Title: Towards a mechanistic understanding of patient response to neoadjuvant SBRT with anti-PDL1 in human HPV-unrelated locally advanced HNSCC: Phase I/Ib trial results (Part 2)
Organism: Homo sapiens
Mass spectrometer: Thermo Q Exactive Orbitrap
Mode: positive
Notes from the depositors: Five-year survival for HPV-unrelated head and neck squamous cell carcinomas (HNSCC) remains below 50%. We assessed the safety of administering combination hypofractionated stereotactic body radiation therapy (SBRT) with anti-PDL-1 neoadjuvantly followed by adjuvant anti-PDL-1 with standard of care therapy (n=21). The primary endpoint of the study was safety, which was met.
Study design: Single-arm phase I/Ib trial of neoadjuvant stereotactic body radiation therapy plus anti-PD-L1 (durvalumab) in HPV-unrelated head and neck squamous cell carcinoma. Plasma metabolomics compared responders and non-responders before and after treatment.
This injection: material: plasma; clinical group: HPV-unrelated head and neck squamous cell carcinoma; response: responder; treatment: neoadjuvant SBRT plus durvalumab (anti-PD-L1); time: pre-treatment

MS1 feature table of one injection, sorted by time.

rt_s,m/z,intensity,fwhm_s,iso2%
53,538.035,2.7e4,3,-
53,332.048,2.6e4,1,-
53,389.972,2.4e4,4,-
53,629.104,1.9e5,12,-
53,302.019,1.9e5,28,-
53,386.991,3.0e4,10,-
53,126.022,2.7e4,4,-
53,91.027,2.2e4,2,-
54,169.097,8.7e4,5,-
54,143.930,7.3e4,51,-
54,695.017,4.9e4,9,-
54,252.943,3.6e4,44,-
54,406.030,3.5e4,5,-
54,191.091,2.9e4,3,-
54,716.022,2.9e4,5,-
54,112.519,4.8e4,2,-
54,169.122,3.7e4,60,-
54,324.001,3.6e4,7,-
54,230.982,3.4e4,4,-
54,85.028,2.3e4,5,-
55,195.525,5.2e4,6,-
55,69.070,4.4e4,14,-
55,383.964,3.2e4,6,-
55,138.055,3.2e4,9,-
55,232.027,2.9e4,2,-
55,79.018,6.7e4,42,-
55,141.989,2.8e4,3,-
55,181.122,2.7e4,9,-
55,114.016,2.1e4,2,-
55,172.977,2.2e5,13,-
55,111.055,4.2e4,51,-
55,182.014,3.6e4,8,-
55,368.994,3.5e4,5,-
55,345.018,3.4e4,11,-
55,118.065,3.0e4,7,-
55,129.054,2.9e4,19,-
55,325.221,2.8e4,5,-
55,444.989,2.6e4,4,-
55,160.984,2.6e4,4,-
55,691.010,2.5e4,4,-
56,434.991,9.5e4,21,-
56,153.033,3.9e4,46,-
56,83.536,3.6e4,3,-
56,252.174,3.1e4,3,-
56,388.020,2.8e4,7,-
56,94.065,2.4e4,3,-
56,214.003,5.8e4,11,-
56,112.519,4.5e4,3,-
56,100.957,2.6e4,3,-
56,332.047,2.1e4,2,-
57,175.012,9.7e4,16,-
57,179.093,4.6e4,14,-
57,101.060,7.6e4,55,-
57,385.991,5.3e4,14,-
57,369.351,5.2e4,21,-
57,130.123,3.2e4,23,-
57,126.055,3.1e4,2,-
57,83.037,2.9e4,3,-
57,110.009,2.6e4,2,-
57,428.036,2.5e4,3,-
57,174.112,2.4e4,4,-
58,99.080,3.4e4,10,-
58,120.025,3.5e4,5,-
58,112.076,3.3e4,8,-
58,250.147,2.9e4,10,-
58,173.128,2.7e4,4,-
58,305.018,2.3e4,2,-
58,185.153,2.3e4,2,-
58,269.211,2.2e4,4,-
58,194.096,2.1e4,5,-
58,173.081,3.3e4,8,-
58,142.967,3.0e4,3,-
59,87.044,3.7e4,57,-
59,94.545,3.7e4,4,-
59,134.106,3.3e4,6,-
59,252.174,2.6e4,2,-
59,84.960,1.9e4,5,-
59,174.957,2.2e5,9,-
59,120.065,2.7e4,4,-
59,358.020,2.5e4,2,-
59,151.075,2.2e4,4,-
59,97.040,2.2e4,8,-
59,235.169,2.0e4,3,-
60,112.519,4.9e4,2,-
60,87.080,8.1e4,62,-
60,489.959,3.3e4,17,-
60,211.131,3.1e4,2,-
61,81.053,1.8e5,24,-
61,83.068,7.1e4,23,-
61,83.085,3.3e4,30,-
61,88.023,3.2e4,9,-
61,126.055,2.3e4,2,-
61,370.023,1.5e5,33,-
61,393.001,9.8e4,33,-
61,388.046,8.4e4,32,-
61,162.149,8.3e4,20,-
61,348.013,7.4e4,25,-
61,153.998,3.4e4,14,-
61,708.037,3.2e4,9,-
61,110.009,2.6e4,3,-
61,126.128,2.2e4,4,-
61,142.097,2.1e4,4,-
62,344.013,2.5e5,33,-
62,369.024,1.6e5,36,-
62,363.036,1.0e5,19,-
62,237.954,1.0e5,25,-
62,335.018,6.7e4,27,-
62,358.996,5.9e4,35,-
62,336.018,5.4e4,36,-
62,142.123,5.1e4,23,-
62,160.133,4.6e4,23,-
62,403.967,4.2e4,21,-
62,716.022,4.0e4,11,-
62,477.103,3.8e4,10,-
62,113.107,3.5e4,34,-
62,139.087,3.5e4,26,-
62,127.075,3.4e4,3,-
62,176.128,3.3e4,21,-
62,149.988,3.1e4,26,-
62,100.957,2.9e4,5,-
62,152.036,2.7e4,15,-
62,303.921,2.6e4,8,-
62,358.021,2.6e4,1,-
62,391.986,2.5e4,3,-
62,86.060,2.0e5,20,-
62,215.128,1.2e5,22,-
62,194.117,9.1e4,7,-
62,144.138,9.0e4,22,-
62,154.967,8.3e4,50,-
62,128.107,5.8e4,27,-
62,353.045,3.5e4,40,-
62,158.081,3.4e4,56,-
62,232.027,3.1e4,7,-
62,124.039,3.1e4,7,-
62,291.950,2.5e4,6,-
62,202.029,2.2e4,2,-
62,83.037,2.1e4,5,-
62,175.511,1.1e5,15,-
62,132.531,1.1e5,2,-
62,102.535,4.3e4,43,-
62,75.063,3.1e4,10,-
62,99.014,2.9e4,9,-
62,211.131,2.8e4,5,-
62,94.065,2.7e4,11,-
62,94.546,2.4e4,7,-
62,116.082,2.1e4,5,-
63,120.102,5.4e4,21,-
63,85.065,5.3e4,26,-
63,196.024,3.9e4,10,-
63,339.011,3.4e4,39,-
63,101.096,3.1e4,22,-
63,151.061,2.9e4,2,-
63,224.988,2.4e4,4,-
63,155.070,2.4e4,6,-
63,112.519,7.4e4,4,-
63,139.112,2.5e4,10,-
63,249.054,2.4e4,6,-
63,110.060,2.2e4,2,-
64,99.080,3.0e4,15,-
64,97.065,2.4e4,4,-
64,127.087,3.2e4,51,-
64,154.050,9.1e4,9,-
64,112.519,6.1e4,5,-
64,162.058,3.0e4,9,-
64,138.480,2.4e4,3,-
64,157.122,2.3e4,8,-
64,241.216,2.2e4,5,-
64,137.096,2.0e4,3,-
65,187.126,5.1e4,49,-
65,141.102,5.0e4,22,-
65,125.964,3.8e4,50,-
65,252.174,2.7e4,6,-
65,105.091,2.4e4,18,-
65,157.097,3.0e4,17,-
65,185.128,2.9e4,11,-
65,278.196,2.7e4,6,-
66,181.026,1.6e5,6,-
66,218.138,1.3e5,5,-
66,226.083,1.0e5,7,-
66,146.081,6.6e4,9,-
66,198.052,3.5e4,9,-
66,127.075,2.8e4,4,-
66,86.079,2.6e4,5,-
66,125.529,3.5e4,23,-
66,85.028,2.6e4,12,-
66,143.107,2.1e4,4,-
66,288.004,2.0e4,3,-
67,200.012,2.2e4,3,-
67,305.018,1.9e4,4,-
67,83.536,2.7e4,18,-
67,345.018,2.6e4,5,-
67,78.999,2.4e4,4,-
67,85.040,2.4e4,4,-
67,97.065,2.3e4,2,-
67,184.060,2.2e4,3,-
67,101.509,5.2e4,39,-
67,205.097,2.6e4,14,-
68,201.972,2.1e4,2,-
68,116.082,2.9e4,19,-
68,145.133,9.9e4,21,-
68,127.123,6.6e4,22,-
68,160.097,4.5e4,15,-
68,161.128,2.8e4,14,-
68,126.055,2.1e4,6,-
69,87.092,2.4e5,38,-
69,125.107,1.7e5,23,-
69,201.008,1.2e5,18,-
69,143.118,8.9e4,22,-
69,167.056,3.0e4,13,-
69,173.030,2.5e4,3,-
69,100.112,2.1e4,8,-
69,173.081,2.1e4,4,-
69,134.081,2.0e4,3,-
69,142.098,1.8e4,2,-
69,87.055,6.1e4,49,-
69,355.042,5.1e4,34,-
69,158.117,4.9e4,18,-
69,92.071,4.7e4,25,-
69,127.075,3.7e4,4,-
69,157.994,3.1e4,12,-
69,229.011,2.0e4,2,-
69,436.341,1.9e4,6,-
69,201.976,1.9e4,4,-
69,185.154,1.8e4,2,-
69,242.034,5.7e4,15,-
69,155.070,2.1e4,8,-
70,378.040,1.7e5,39,-
70,397.071,7.9e4,21,-
70,110.060,3.1e4,6,-
70,135.970,2.5e4,27,-
70,207.985,2.5e4,3,-
70,343.016,2.4e4,5,-
70,125.060,2.2e4,4,-
70,183.051,1.9e4,2,-
70,132.035,2.4e4,7,-
71,112.520,5.6e4,3,-
71,325.220,3.3e4,12,-
71,110.009,2.5e4,7,-
71,143.107,2.1e4,5,-
71,119.014,1.9e4,3,-
71,119.957,1.8e4,3,-
71,171.138,1.9e4,3,-
72,137.096,1.9e4,9,-
72,112.520,6.6e4,7,-
72,83.037,2.2e4,5,-
72,195.526,2.1e4,3,-
72,159.084,2.0e4,3,-
73,94.546,2.6e4,2,-
73,376.045,2.4e4,14,-
73,278.195,2.4e4,3,-
73,115.095,2.1e4,4,-
73,123.117,1.9e4,6,-
73,102.013,9.7e4,42,-
73,252.071,7.0e4,12,-
73,224.076,6.9e4,10,-
73,331.915,3.2e4,37,-
73,359.007,1.9e4,5,-
73,211.131,1.8e4,4,-
74,129.055,3.0e4,23,-
74,97.065,2.2e4,5,-
74,218.984,1.7e4,4,-
74,78.999,2.2e4,7,-
75,200.012,2.1e4,11,-
76,128.118,5.8e4,30,-
76,77.999,2.2e4,8,-
76,75.063,2.1e4,4,-
76,493.995,2.1e4,10,-
76,159.006,2.0e4,2,-
76,111.044,2.0e4,3,-
76,157.122,1.8e4,2,-
76,86.084,3.0e4,30,-
76,131.070,1.7e4,3,-
76,98.071,8.6e4,39,-
76,201.972,2.5e4,5,-
76,375.166,2.1e4,6,-
77,70.029,5.1e4,13,-
77,355.024,1.5e5,35,-
77,140.951,6.8e4,45,-
77,99.014,4.6e4,6,-
77,224.988,2.7e4,19,-
77,142.987,2.3e4,11,-
77,310.022,2.3e4,4,-
77,195.138,2.1e4,8,-
77,159.083,2.1e4,2,-
78,346.132,8.3e4,9,-
78,103.087,6.1e4,20,-
78,100.967,5.7e4,54,-
78,102.066,3.9e4,45,-
78,352.046,3.9e4,34,-
78,303.921,3.0e4,11,-
78,142.984,2.7e4,32,-
78,173.081,2.2e4,7,-
78,250.147,2.1e4,9,-
78,81.045,2.0e4,9,-
78,185.153,1.8e4,5,-
78,119.957,1.6e4,5,-
78,122.547,8.8e4,3,-
78,119.081,7.1e4,16,-
78,110.009,2.2e4,13,-
78,85.028,2.0e4,5,-
78,106.050,2.0e4,5,-
78,334.051,1.8e4,4,-
78,129.018,1.7e4,5,-
78,91.050,2.4e4,15,-
78,174.012,2.3e4,13,-
78,171.138,2.0e4,4,-
79,130.008,2.7e5,49,-
79,126.103,1.1e5,15,-
79,143.997,9.8e4,44,-
79,99.055,7.3e4,51,-
79,350.084,6.5e4,6,-
79,100.087,5.6e4,25,-
79,234.956,3.4e4,46,-
79,142.967,3.2e4,43,-
79,356.037,2.6e4,8,-
79,125.038,2.5e4,3,-
79,218.984,2.1e4,2,-
79,224.040,2.0e4,6,-
79,147.029,2.0e4,2,-
79,168.016,1.9e4,3,-
79,207.985,1.8e4,2,-
79,122.071,1.6e4,3,-
79,328.102,2.1e5,7,-
79,131.930,4.6e4,34,-
79,142.097,2.7e4,15,-
79,166.004,2.1e4,7,-
79,108.517,1.6e5,38,-
79,99.013,4.4e4,3,-
79,157.122,2.4e4,18,-
79,115.954,2.2e4,15,-
79,173.117,1.8e4,3,-
79,165.091,1.8e4,4,-
80,103.050,1.1e5,71,-
80,338.016,6.3e4,36,-
80,133.975,5.2e4,49,-
80,152.939,5.1e4,38,-
80,152.036,2.2e4,13,-
80,115.039,2.0e4,4,-
80,132.957,8.5e4,45,-
80,257.074,2.0e4,3,-
80,97.065,2.0e4,11,-
81,252.174,2.0e4,7,-
81,117.970,6.4e4,37,-
81,109.515,6.2e4,37,-
81,128.019,4.4e4,26,-
81,94.545,2.9e4,14,-
81,167.963,2.5e4,13,-
81,143.107,2.1e4,6,-
81,116.972,8.4e4,52,-
81,100.039,6.1e4,43,-
81,99.014,4.8e4,3,-
81,180.950,4.0e4,16,-
81,357.008,3.5e4,23,-
81,359.007,3.0e4,11,-
81,83.037,2.4e4,8,-
81,121.028,2.3e4,18,-
81,159.084,2.2e4,19,-
82,88.023,4.0e4,14,-
82,137.133,1.5e4,3,-
82,132.035,2.2e4,2,-
82,137.964,1.9e4,3,-
82,145.097,1.8e4,2,-
82,172.018,1.6e4,5,-
83,126.972,2.8e5,51,-
83,120.024,1.9e5,43,-
83,134.972,1.4e5,47,-
83,199.029,9.6e4,53,-
83,149.953,7.0e4,15,-
83,117.066,5.0e4,43,-
83,155.974,3.8e4,47,-
83,182.947,3.6e4,17,-
83,101.012,2.2e4,3,-
83,123.117,1.9e4,8,-
83,151.950,4.4e4,16,-
83,119.014,2.0e4,6,-
83,129.018,2.0e4,3,-
84,70.013,2.2e4,4,-
84,278.196,2.0e4,3,-
84,190.979,1.6e5,16,-
84,131.974,1.2e5,32,-
84,153.998,9.9e4,12,-
84,112.520,5.9e4,6,-
84,99.014,5.2e4,2,-
84,111.092,4.9e4,28,-
84,163.965,3.9e4,39,-
84,157.086,2.7e4,11,-
84,156.981,2.7e4,21,-
84,122.096,2.7e4,6,-
84,135.117,2.1e4,8,-
84,207.985,2.0e4,2,-
84,91.027,2.0e4,3,-
84,234.170,1.6e4,3,-
84,200.972,2.7e5,52,-
84,75.055,2.5e5,37,-
84,162.998,1.7e5,16,-
84,159.969,1.4e5,35,-
84,190.993,1.3e5,21,-
84,192.976,9.9e4,15,-
84,138.986,8.9e4,23,-
84,167.977,7.1e4,20,-
